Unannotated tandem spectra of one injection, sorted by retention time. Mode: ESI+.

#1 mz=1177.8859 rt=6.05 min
M/Z,Rel. Int.
195.139,0.02
339.268,0.07
340.275,0.02
355.266,0.03
357.280,1.00
358.283,0.27
359.287,0.04
373.274,0.05
374.278,0.02
375.290,0.14
376.292,0.03
393.303,0.01
767.583,0.02
783.578,0.01
784.583,0.01
785.594,0.10
786.601,0.06
787.597,0.01

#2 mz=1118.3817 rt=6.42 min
M/Z,Rel. Int.
497.360,0.41
498.362,0.17
499.368,0.04
644.011,1.00
645.017,0.12

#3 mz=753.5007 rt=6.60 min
M/Z,Rel. Int.
753.372,0.02
753.500,1.00

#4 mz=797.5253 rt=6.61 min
M/Z,Rel. Int.
797.419,0.04
797.526,1.00

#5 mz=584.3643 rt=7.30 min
M/Z,Rel. Int.
525.321,0.03
543.334,0.23
544.339,0.08
545.343,0.03
561.349,1.00
562.352,0.48
563.346,0.07
579.357,0.27
580.361,0.20
581.367,0.03

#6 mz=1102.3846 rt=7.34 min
M/Z,Rel. Int.
481.366,0.35
482.364,0.08
628.138,0.04
644.008,1.00
645.012,0.15

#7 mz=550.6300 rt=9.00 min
M/Z,Rel. Int.
298.362,0.05
550.628,1.00

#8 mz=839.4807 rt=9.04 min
M/Z,Rel. Int.
295.154,0.07
479.262,0.10
567.316,0.09
751.417,0.07
839.473,1.00

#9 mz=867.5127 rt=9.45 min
M/Z,Rel. Int.
184.891,0.06
295.152,0.06
309.174,0.07
581.331,0.06
582.329,0.05
595.337,0.05
766.453,0.06
780.451,0.05
867.506,1.00

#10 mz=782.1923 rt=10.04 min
M/Z,Rel. Int.
284.805,0.06
356.072,0.06
357.069,0.17
782.189,1.00

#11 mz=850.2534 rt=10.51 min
M/Z,Rel. Int.
223.065,0.16
225.045,0.09
281.051,0.12
285.010,0.09
297.080,0.15
299.062,0.26
300.065,0.09
341.017,0.17
355.070,1.00
356.070,0.40
357.070,0.16
359.029,0.26
360.036,0.10
361.031,0.11
371.101,0.25
372.100,0.10
429.092,0.25
445.118,0.12

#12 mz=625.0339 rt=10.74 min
M/Z,Rel. Int.
331.955,0.02
393.971,0.03
413.977,0.02
415.972,0.02
455.990,0.02
475.994,0.02
477.991,0.05
540.007,0.12
541.008,0.02
558.018,0.04
622.029,1.00
623.032,0.20

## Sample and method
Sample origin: Mus musculus
MS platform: maXis
Study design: Mice expressing Cre in ChAT or TH neurons were given DREADD stimulation or control injections, and fecal pellets (before and after injection) and cecal content were profiled by metabolomics. The design compares activated versus control mice, across time and gut site.
Latitude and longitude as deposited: 34.15 N, 118.14 W
Treatment: DREADD stimulation
Method: C18 UHPLC maXis positive
Extract: 50% methanol
Time: post-injection day 1
Genotype: TH-Cre
Material: fecal pellet
Title: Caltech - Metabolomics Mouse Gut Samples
